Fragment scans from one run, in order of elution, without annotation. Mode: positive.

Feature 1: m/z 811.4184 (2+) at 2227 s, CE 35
736.2961; 100 | 737.0059; 96 | 680.5884; 49 | 679.7932; 45 | 788.0746; 35 | 1164.5461; 26 | 722.6412; 19 | 666.0138; 18 | 1165.5259; 15 | 801.7852; 14 |
793.1971; 12 | 789.0190; 11 | 1065.5458; 10 | 1221.5840; 9 | 728.1527; 8 | 1066.5266; 7 | 1222.6230; 7 | 994.4190; 6 | 793.9594; 6 | 737.9466; 6 |
1166.6040; 6 | 723.4478; 5 | 666.9749; 4 | 308.3212; 4 | 538.1591; 4 | 995.4365; 3

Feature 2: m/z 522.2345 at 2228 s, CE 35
504.9300; 100 | 504.2657; 20 | 473.0613; 9

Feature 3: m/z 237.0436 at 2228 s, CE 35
86.1080; 100 | 87.1068; 60 | 166.0794; 25 | 167.1641; 4

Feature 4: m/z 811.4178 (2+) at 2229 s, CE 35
736.5947; 100 | 680.0800; 50 | 737.5128; 22 | 1164.5824; 17 | 788.6404; 12 | 722.9417; 12 | 787.8445; 11 | 681.0270; 10 | 1165.5411; 9 | 666.5171; 8 |
665.7480; 8 | 1065.4404; 8 | 722.2780; 7 | 801.6263; 7 | 793.4011; 7 | 1221.5483; 6 | 1222.6008; 5 | 1066.4543; 5 | 994.4548; 5 | 727.7054; 5 |
1166.6284; 3 | 995.4966; 3

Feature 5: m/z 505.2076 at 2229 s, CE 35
473.0901; 100 | 253.1446; 25 | 361.1681; 12 | 221.0417; 9 | 441.1991; 7 | 277.1083; 6 | 337.1423; 3 | 455.0784; 3

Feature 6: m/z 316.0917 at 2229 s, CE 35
298.3102; 100 | 275.0911; 58 | 280.3396; 52 | 260.9963; 31 | 297.2563; 20 | 295.9521; 20 | 250.3152; 16 | 287.9463; 14 | 293.0575; 10 | 260.0809; 9 |
258.8946; 9 | 212.2193; 8 | 151.0107; 8 | 216.8518; 8 | 269.2926; 7 | 236.3001; 6 | 276.1595; 5 | 257.0441; 5 | 299.3326; 4 | 227.1634; 4 |
308.0578; 4 | 289.2309; 4 | 221.8987; 4 | 220.8716; 3 | 266.9846; 3 | 197.0289; 3

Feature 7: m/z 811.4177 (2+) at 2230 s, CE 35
736.5583; 100 | 680.0923; 47 | 788.1183; 18 | 1164.5466; 17 | 737.4799; 16 | 722.6360; 12 | 681.0166; 9 | 1165.5183; 9 | 793.2754; 8 | 1221.6079; 7 |
666.5130; 7 | 1065.5054; 7 | 665.8406; 6 | 1066.5333; 4 | 1222.5377; 4 | 802.0864; 4 | 727.6712; 4 | 794.0867; 4 | 789.0698; 3 | 994.4239; 3

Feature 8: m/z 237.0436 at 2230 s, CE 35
87.1200; 100 | 166.0765; 40 | 151.0537; 5

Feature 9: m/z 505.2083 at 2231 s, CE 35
473.0796; 100 | 253.1108; 23 | 361.1191; 9 | 221.1616; 8 | 277.1581; 6 | 441.2325; 4 | 337.1361; 4 | 455.1194; 3

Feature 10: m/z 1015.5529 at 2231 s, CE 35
773.3105; 100 | 998.7200; 77 | 895.5652; 64 | 900.8345; 56 | 440.5191; 44 | 1005.2278; 44 | 978.0964; 43 | 873.1301; 38 | 765.9152; 34 | 1000.5508; 34 |
836.5785; 31 | 852.9198; 31 | 968.6710; 30 | 719.5963; 30 | 578.8958; 29 | 632.7439; 29 | 973.9305; 28 | 855.8665; 24 | 955.1621; 19 | 887.1241; 17 |
577.5439; 17 | 986.2144; 16 | 833.1603; 14 | 684.2068; 13 | 928.9232; 13 | 760.7586; 13 | 639.2290; 12 | 610.6292; 10

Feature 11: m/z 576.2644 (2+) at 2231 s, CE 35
502.0695; 100 | 480.3994; 92 | 558.3461; 86 | 557.5361; 80 | 442.1088; 65 | 515.6337; 54 | 564.2458; 53 | 560.1901; 51 | 495.1417; 48 | 497.1418; 45 |
501.0374; 44 | 505.8226; 42 | 529.7536; 41 | 490.9211; 41 | 531.9626; 39 | 561.0993; 34 | 481.4118; 33 | 340.1084; 33 | 365.1830; 32 | 441.3533; 30 |
547.3568; 26 | 474.0101; 24 | 286.2388; 23 | 544.8139; 23 | 477.3668; 22 | 483.8280; 21 | 381.4582; 21 | 554.4869; 21

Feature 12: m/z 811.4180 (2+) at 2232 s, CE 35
736.6135; 100 | 680.1151; 53 | 737.4740; 20 | 788.1119; 16 | 1164.6013; 14 | 722.6030; 13 | 680.9919; 11 | 1165.6028; 10 | 666.5806; 8 | 1065.4827; 7 |
665.7543; 7 | 793.1799; 6 | 1221.6027; 6 | 1066.5024; 5 | 794.0993; 4 | 789.0167; 4 | 994.4763; 4 | 802.0706; 4 | 1166.7155; 4 | 1222.5367; 3

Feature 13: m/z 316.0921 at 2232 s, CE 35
275.0797; 100 | 298.2198; 84 | 297.1268; 40 | 242.2252; 38 | 261.0943; 30 | 292.1320; 22 | 273.0356; 22 | 279.0368; 20 | 293.1828; 17 | 288.1655; 16 |
250.3074; 14 | 285.8145; 13 | 270.2786; 11 | 252.2785; 9 | 232.2740; 8 | 302.1909; 8 | 288.9620; 8 | 277.3149; 8 | 271.9327; 5 | 301.2799; 5 |
291.2098; 4 | 257.2869; 4 | 298.8237; 4 | 172.0119; 4 | 218.7917; 4 | 234.9809; 3 | 248.0823; 3 | 124.0874; 3

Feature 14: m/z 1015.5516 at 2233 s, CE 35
898.8232; 100 | 997.6458; 71 | 585.2283; 64 | 890.6587; 63 | 820.5237; 60 | 926.2325; 51 | 970.3748; 39 | 979.2568; 33 | 852.4182; 27 | 608.3154; 26 |
441.8478; 22 | 918.9707; 20 | 568.8717; 19 | 968.9182; 18 | 849.5923; 18 | 944.9913; 17 | 722.4607; 15 | 996.4833; 15 | 943.1726; 13 | 683.9127; 11 |
838.6281; 9

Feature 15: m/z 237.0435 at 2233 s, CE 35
86.0589; 100 | 166.0877; 24 | 167.1402; 3

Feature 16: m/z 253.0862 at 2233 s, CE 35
151.1148; 100 | 221.1934; 61 | 237.8693; 23 | 152.1109; 10 | 197.2344; 10 | 129.1137; 10 | 211.2692; 8 | 239.0552; 6 | 153.9924; 6 | 185.0621; 5 |
235.0804; 5 | 225.2352; 5 | 179.1966; 3

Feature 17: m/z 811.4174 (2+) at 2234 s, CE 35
737.0576; 100 | 680.1245; 73 | 736.3109; 68 | 788.1526; 27 | 1164.5792; 20 | 1165.5599; 15 | 681.0753; 15 | 666.4682; 14 | 793.9656; 13 | 801.6984; 10 |
665.7694; 9 | 1065.5304; 9 | 723.0389; 9 | 789.1867; 9 | 793.2252; 8 | 1221.5134; 8 | 727.6834; 8 | 1066.4966; 8 | 1222.6119; 7 | 737.8963; 7 |
722.3644; 7 | 1166.6173; 6 | 994.4390; 6 | 308.1847; 5 | 995.5043; 4

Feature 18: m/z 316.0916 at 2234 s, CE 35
261.1107; 100 | 275.2282; 92 | 301.2686; 62 | 262.2450; 44 | 279.1568; 34 | 273.2119; 30 | 293.0924; 30 | 255.1396; 27 | 306.8010; 20 | 221.9854; 20 |
288.3521; 19 | 115.8914; 19 | 146.0517; 19 | 270.0157; 18 | 237.2795; 17 | 108.9380; 13 | 264.9120; 11 | 204.1468; 11 | 272.0390; 11 | 250.0956; 11 |
292.1365; 9 | 286.2076; 9 | 230.9016; 9 | 150.1067; 8 | 177.1471; 8 | 243.2737; 7 | 296.1323; 7 | 269.2554; 7

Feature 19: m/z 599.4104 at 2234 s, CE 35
221.2250; 100 | 581.3331; 41 | 507.4074; 34 | 391.3304; 33 | 427.3049; 25 | 203.1878; 18 | 299.2765; 17 | 419.3835; 14 | 247.1827; 12 | 365.2447; 11 |
207.1757; 10 | 563.3204; 9 | 543.3977; 8 | 373.4074; 7 | 183.2026; 6 | 287.2944; 6 | 261.1885; 6 | 453.2816; 5 | 506.7953; 5 | 233.2630; 5 |
441.4457; 5 | 413.4043; 5 | 325.3566; 5 | 209.2164; 4 | 281.2388; 4 | 525.4246; 4 | 387.3259; 4 | 195.0509; 4

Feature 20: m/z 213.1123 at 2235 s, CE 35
156.0230; 100 | 157.1090; 8 | 143.1022; 5 | 171.0004; 3

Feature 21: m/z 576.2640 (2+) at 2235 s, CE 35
557.9767; 100 | 564.9308; 69 | 564.1218; 62 | 442.0203; 43 | 455.5137; 29 | 566.4117; 26 | 483.1587; 25 | 484.1264; 24 | 368.9113; 24 | 561.1758; 24 |
519.7787; 22 | 502.0364; 22 | 560.1080; 21 | 531.7859; 21 | 381.2341; 21 | 496.1664; 20 | 286.2873; 19 | 530.1443; 19 | 414.1957; 18 | 545.3770; 17 |
680.3806; 16 | 445.5795; 16 | 438.2304; 16 | 550.1624; 16 | 520.8351; 16 | 533.3552; 16 | 485.2339; 15 | 548.4088; 15

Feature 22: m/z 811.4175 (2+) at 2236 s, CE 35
737.0482; 100 | 736.3250; 91 | 679.8619; 47 | 680.5592; 43 | 1164.4989; 23 | 666.1031; 23 | 722.6581; 20 | 1165.5273; 18 | 788.5513; 16 | 787.8310; 16 |
793.2258; 12 | 1065.4988; 12 | 801.6768; 10 | 1221.5282; 10 | 1222.6022; 7 | 1066.5952; 7 | 994.5269; 7 | 727.6608; 7 | 666.9986; 6 | 794.0526; 6 |
1166.5337; 6 | 723.5108; 6 | 728.5108; 4 | 456.2902; 4 | 538.3208; 4 | 995.5147; 4 | 439.1957; 3 | 308.2170; 3

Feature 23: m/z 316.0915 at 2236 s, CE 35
275.0067; 100 | 280.2708; 96 | 273.0054; 71 | 242.3058; 41 | 260.9932; 34 | 288.1645; 21 | 283.2806; 18 | 294.2344; 18 | 301.1755; 16 | 293.0283; 15 |
274.2348; 14 | 244.1827; 12 | 259.1882; 12 | 245.0813; 12 | 306.9894; 12 | 226.2582; 11 | 269.1247; 11 | 251.1729; 10 | 260.0640; 9 | 240.9625; 8 |
256.1662; 8 | 246.0416; 8 | 271.1947; 8 | 278.2545; 8 | 215.1265; 7 | 279.3450; 6 | 202.9805; 5 | 309.0021; 4

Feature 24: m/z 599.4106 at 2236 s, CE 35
221.1010; 100 | 581.3998; 38 | 391.3536; 37 | 507.2866; 37 | 427.3290; 21 | 419.2433; 15 | 299.3111; 13 | 203.2273; 12 | 563.3425; 8 | 247.2520; 8 |
365.3668; 7 | 327.2693; 6 | 209.0522; 6 | 543.3038; 6 | 453.3932; 5 | 207.2353; 5 | 287.2316; 5 | 211.2192; 5 | 441.4401; 5 | 181.2033; 5 |
401.4229; 4 | 233.2294; 4 | 235.2579; 4 | 519.0117; 4 | 281.1393; 4 | 373.3773; 4 | 371.3275; 4 | 263.2885; 4

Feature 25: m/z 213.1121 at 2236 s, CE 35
156.0000; 100 | 157.0396; 7 | 155.1667; 6 | 143.0981; 6 | 195.0152; 4 | 171.0629; 3

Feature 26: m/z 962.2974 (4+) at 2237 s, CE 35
1092.0103; 100 | 1124.9454; 81 | 879.3281; 58 | 917.0477; 46 | 1091.4098; 26 | 1037.5510; 26 | 1162.6189; 25 | 1003.7548; 22 | 846.3674; 22 | 1119.0698; 18 |
1209.2693; 17 | 572.1572; 16 | 817.4450; 16 | 1085.8621; 16 | 473.0630; 16 | 1096.2390; 12 | 360.0321; 10 | 1118.3892; 10 | 1268.8623; 9 | 836.0786; 9 |
1097.3423; 7 | 1308.4475; 7 | 1309.4448; 6 | 1186.1875; 5 | 1210.2471; 5 | 745.9849; 5 | 834.4105; 5 | 783.9741; 4

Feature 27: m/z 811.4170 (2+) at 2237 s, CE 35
736.5607; 100 | 679.8275; 32 | 680.5954; 28 | 737.4904; 20 | 788.1561; 19 | 1164.5491; 16 | 722.5939; 14 | 666.1136; 12 | 1165.5712; 10 | 793.2081; 8 |
1065.4167; 8 | 1221.6016; 7 | 801.7431; 6 | 727.6526; 5 | 1222.5670; 4 | 994.4799; 4 | 789.0610; 4 | 1066.5378; 4 | 1166.5750; 3 | 723.3547; 3

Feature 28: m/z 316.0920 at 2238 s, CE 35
298.2473; 100 | 275.0908; 22 | 260.8119; 19 | 242.2788; 12 | 273.0883; 12 | 280.2973; 11 | 212.2724; 9 | 293.0800; 7 | 255.2530; 7 | 238.2864; 7 |
295.9917; 6 | 259.1887; 5 | 297.2147; 5 | 307.0797; 5 | 274.1081; 5 | 139.1471; 4 | 294.1392; 3 | 225.9932; 3

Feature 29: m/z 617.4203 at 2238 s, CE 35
525.3474; 100 | 599.3990; 23 | 221.1739; 11 | 581.4316; 5 | 299.3103; 4 | 225.1841; 4 | 507.3896; 4 | 364.1057; 3 | 233.1260; 3 | 459.3890; 3 |
511.2504; 3

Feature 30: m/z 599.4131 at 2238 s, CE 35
221.1259; 100 | 391.3513; 35 | 507.2016; 34 | 581.3093; 33 | 427.3158; 23 | 203.2278; 14 | 299.2958; 11 | 419.3866; 10 | 287.2462; 8 | 247.2122; 7 |
563.4567; 7 | 373.2228; 7 | 365.1635; 7 | 441.4086; 6 | 207.2232; 6 | 401.3654; 5 | 525.3057; 5 | 543.4180; 5 | 209.1666; 4 | 453.3536; 4 |
281.0756; 4 | 211.2335; 4 | 235.1966; 4 | 387.3669; 4 | 261.2721; 4 | 185.0863; 3 | 327.2355; 3 | 347.3078; 3

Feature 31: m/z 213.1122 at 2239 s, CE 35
156.0606; 100 | 157.0642; 7 | 195.0431; 6 | 143.0693; 5 | 153.0837; 3

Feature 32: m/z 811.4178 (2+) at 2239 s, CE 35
736.3990; 100 | 737.0411; 89 | 680.1055; 84 | 788.1039; 32 | 1164.5149; 26 | 666.1227; 23 | 722.7303; 20 | 1165.5222; 18 | 681.0240; 15 | 801.7555; 14 |
1065.4777; 13 | 1221.5654; 11 | 793.6680; 10 | 1222.5576; 8 | 728.1006; 8 | 789.1179; 8 | 737.9022; 7 | 994.3635; 7 | 1066.5565; 6 | 667.0173; 6 |
308.1909; 5 | 1166.4895; 4 | 792.9132; 4 | 995.4253; 4 | 723.6478; 3 | 456.3337; 3 | 1223.6597; 3

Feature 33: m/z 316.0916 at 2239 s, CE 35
275.0250; 100 | 280.2454; 90 | 261.0826; 44 | 297.2108; 31 | 288.0102; 31 | 273.1370; 25 | 250.2934; 25 | 293.0860; 15 | 279.2047; 11 | 301.0850; 11 |
306.6912; 11 | 135.0566; 10 | 300.1864; 10 | 308.9751; 9 | 238.2036; 7 | 230.0296; 7 | 256.2945; 7 | 203.2430; 6 | 254.8042; 6 | 263.1417; 6 |
296.1290; 6 | 136.9905; 5 | 223.1938; 5 | 133.1686; 5 | 207.9392; 5 | 145.0487; 5 | 266.2943; 5 | 287.2314; 4

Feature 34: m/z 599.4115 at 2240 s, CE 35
221.1993; 100 | 581.3508; 44 | 391.3297; 33 | 507.3030; 31 | 427.3185; 24 | 419.2812; 12 | 247.0436; 12 | 203.1680; 11 | 365.2751; 11 | 453.3668; 9 |
209.0952; 7 | 281.2137; 7 | 563.3977; 7 | 207.1246; 6 | 543.3254; 6 | 181.2053; 6 | 373.2509; 5 | 298.8062; 5 | 287.1750; 5 | 441.2668; 5 |
387.2478; 5 | 525.3868; 5 | 335.1577; 5 | 355.3678; 4 | 325.2737; 4 | 199.1824; 4 | 401.2934; 4 | 305.3308; 4

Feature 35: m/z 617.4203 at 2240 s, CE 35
525.3536; 100 | 599.5143; 21 | 221.2154; 12 | 581.3367; 7 | 598.8751; 4 | 225.2301; 4 | 299.3242; 4 | 207.1469; 3 | 364.2032; 3 | 233.2341; 3

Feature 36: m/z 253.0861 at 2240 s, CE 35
141.1603; 100 | 150.9895; 80 | 221.0928; 28 | 225.1722; 17 | 238.2098; 13 | 235.0992; 8 | 129.0664; 8 | 212.0336; 7 | 113.0961; 6 | 209.1718; 6 |
169.1192; 5 | 182.1728; 4 | 102.9561; 4 | 197.0177; 4 | 236.9509; 3 | 179.2330; 3

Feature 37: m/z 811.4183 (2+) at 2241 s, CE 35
736.3765; 100 | 737.1657; 98 | 679.7949; 42 | 680.5185; 42 | 788.1118; 32 | 1164.5427; 25 | 665.9983; 22 | 722.5416; 21 | 1165.5928; 17 | 1221.5704; 13 |
1065.5209; 11 | 793.1734; 11 | 789.1465; 10 | 727.8591; 9 | 801.9973; 9 | 1222.5520; 7 | 1066.4756; 6 | 994.4233; 6 | 308.2412; 5 | 723.6799; 5 |
681.4620; 5 | 1166.5254; 4 | 667.1153; 4 | 439.0779; 3 | 793.9884; 3 | 995.4639; 3 | 456.3445; 3 | 671.2189; 3

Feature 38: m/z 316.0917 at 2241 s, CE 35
298.2664; 100 | 275.1946; 17 | 261.0298; 16 | 308.1618; 11 | 297.0923; 10 | 212.2618; 10 | 273.2365; 9 | 288.0425; 6 | 292.2321; 6 | 213.9531; 5 |
250.1056; 5 | 309.0298; 4 | 288.8423; 4 | 293.0443; 3 | 307.0659; 3

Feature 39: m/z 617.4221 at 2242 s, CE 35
525.3897; 100 | 599.3936; 23 | 221.1362; 12 | 581.4366; 7 | 225.1818; 4 | 299.3137; 4 | 511.4283; 4 | 364.3176; 3 | 391.2711; 3

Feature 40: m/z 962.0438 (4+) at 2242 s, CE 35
1091.7411; 100 | 1124.7773; 80 | 879.2444; 70 | 917.0010; 51 | 1003.6619; 29 | 846.2385; 28 | 1118.4427; 27 | 1037.4402; 21 | 1162.3381; 20 | 1209.2407; 17 |
1096.1943; 15 | 572.0920; 15 | 472.9139; 13 | 817.3547; 12 | 735.1708; 11 | 1210.3196; 11 | 1308.4564; 9 | 1092.6282; 9 | 834.2699; 8 | 1085.7727; 7 |
835.9186; 6 | 1186.0342; 6 | 746.0613; 5 | 360.1593; 5 | 1268.6379; 5 | 1395.4452; 5 | 783.6567; 5 | 1119.3246; 4

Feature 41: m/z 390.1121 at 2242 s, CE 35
307.9228; 100 | 372.3677; 37 | 321.9336; 26 | 348.8070; 23 | 374.8181; 14 | 164.1306; 12 | 298.0193; 11 | 369.2817; 11 | 362.6842; 11 | 325.9625; 11 |
368.0235; 10 | 381.9833; 9 | 346.2200; 9 | 343.4119; 8 | 255.7999; 8 | 301.3085; 8 | 376.9376; 7 | 262.7097; 7 | 376.0910; 7 | 331.0588; 6 |
373.2860; 6 | 277.3008; 6 | 297.3455; 6 | 294.0563; 5 | 354.3324; 5 | 333.0117; 5 | 359.9868; 5 | 366.8869; 5

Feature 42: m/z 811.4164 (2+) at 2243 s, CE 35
736.5731; 100 | 680.0776; 53 | 737.4904; 22 | 1164.5492; 18 | 788.5695; 15 | 1165.5619; 12 | 681.0295; 10 | 666.6629; 9 | 787.8298; 8 | 793.6099; 8 |
723.0773; 8 | 722.3536; 8 | 665.7831; 7 | 801.6678; 7 | 1065.4835; 7 | 1221.6085; 6 | 1222.5549; 5 | 727.6604; 5 | 1066.5077; 4

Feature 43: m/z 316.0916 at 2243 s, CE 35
298.3517; 100 | 280.2541; 48 | 297.6776; 26 | 275.0686; 18 | 273.3399; 17 | 261.1204; 16 | 242.2787; 16 | 250.1711; 13 | 212.1083; 8 | 294.2614; 7 |
288.1188; 6 | 274.2762; 5 | 264.8713; 5 | 116.1329; 4 | 207.0184; 4 | 278.9830; 4 | 245.2713; 4 | 270.1983; 4 | 291.3335; 3 | 255.2557; 3

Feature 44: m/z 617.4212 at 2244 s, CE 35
525.3317; 100 | 599.5234; 25 | 221.1257; 13 | 581.3723; 9 | 225.1210; 5 | 299.2739; 5 | 598.8768; 5 | 364.1616; 4 | 511.4764; 4 | 507.3806; 4 |
233.2486; 3 | 223.2359; 3

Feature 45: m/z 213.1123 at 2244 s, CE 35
156.1053; 100 | 155.1594; 10 | 157.1537; 8 | 195.1187; 7 | 177.1731; 6 | 143.0526; 5

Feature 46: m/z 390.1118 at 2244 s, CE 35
308.0480; 100 | 372.2628; 68 | 321.9873; 40 | 371.2572; 31 | 373.2227; 22 | 358.9729; 22 | 381.0246; 22 | 330.3995; 20 | 282.2654; 18 | 375.9998; 17 |
347.3411; 17 | 303.0938; 17 | 349.2010; 16 | 298.0502; 15 | 382.6585; 14 | 346.1465; 14 | 163.9020; 13 | 374.7941; 13 | 244.1970; 12 | 334.1949; 11 |
328.0705; 10 | 329.1399; 10 | 277.2374; 9 | 341.3883; 8 | 344.3713; 8 | 284.7618; 8 | 334.9921; 7 | 266.0609; 6

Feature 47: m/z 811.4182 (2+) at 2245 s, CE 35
736.2882; 100 | 680.1161; 97 | 736.9166; 86 | 788.1160; 33 | 737.5600; 33 | 666.0507; 27 | 1164.5400; 23 | 1165.5125; 21 | 723.2449; 14 | 681.0799; 13 |
1221.4821; 13 | 1065.5177; 12 | 722.4040; 12 | 793.6998; 12 | 789.0535; 12 | 1066.4795; 10 | 727.8271; 10 | 801.7705; 10 | 994.4358; 8 | 1222.5697; 7 |
792.9831; 7 | 1166.5138; 7 | 667.0290; 6 | 308.3080; 4 | 802.6519; 4 | 538.1718; 4 | 439.1693; 4 | 995.5745; 3

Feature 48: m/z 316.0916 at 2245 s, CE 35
298.2596; 100 | 280.3519; 53 | 274.9727; 27 | 260.8484; 16 | 297.0765; 13 | 307.3268; 8 | 273.2074; 7 | 262.1417; 7 | 265.2242; 4 | 176.9275; 4 |
294.2430; 4 | 278.7130; 4 | 229.1903; 3 | 251.1270; 3 | 301.0355; 3

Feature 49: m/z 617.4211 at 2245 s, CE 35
525.3360; 100 | 599.3026; 25 | 221.1704; 12 | 581.4033; 9 | 225.1189; 4 | 299.3153; 4 | 209.2168; 4 | 511.3480; 4 | 364.2846; 3 | 233.2183; 3 |
391.2884; 3 | 287.1541; 3

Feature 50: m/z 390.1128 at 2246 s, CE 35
308.0359; 100 | 372.2842; 100 | 344.0171; 38 | 371.1880; 38 | 380.6533; 34 | 381.9169; 28 | 333.9682; 26 | 164.0463; 21 | 374.0191; 20 | 374.9787; 20 |
357.8324; 17 | 322.0656; 17 | 335.0015; 16 | 303.1312; 15 | 375.9110; 14 | 325.0956; 13 | 381.2746; 13 | 201.0551; 12 | 362.0298; 12 | 354.3100; 12 |
349.3979; 11 | 179.9197; 11 | 315.0212; 11 | 346.1866; 10 | 269.0163; 10 | 272.1822; 8 | 133.0153; 8 | 221.0637; 7

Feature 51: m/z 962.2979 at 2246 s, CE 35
879.4141; 100 | 846.3464; 42 | 572.0485; 35 | 916.7946; 35 | 817.2828; 24 | 917.4011; 24 | 473.1328; 20 | 783.8281; 12 | 745.8962; 12 | 836.1918; 12 |
735.2037; 11 | 834.3235; 11 | 360.1900; 10 | 573.1198; 7 | 289.0365; 5 | 873.4213; 5 | 942.7012; 5 | 880.4678; 5 | 918.6124; 4 | 726.8859; 4 |
818.1041; 4 | 943.3394; 4 | 938.8980; 4 | 474.1690; 3 | 884.8713; 3 | 903.4390; 3

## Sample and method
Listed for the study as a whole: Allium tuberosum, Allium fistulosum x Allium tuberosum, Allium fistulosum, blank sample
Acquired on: LTQ-FT (Thermo Fisher Scientific)
Sample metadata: cultivar: Nakamidori; tissue: leaf; organism: Allium fistulosum x Allium tuberosum
Study: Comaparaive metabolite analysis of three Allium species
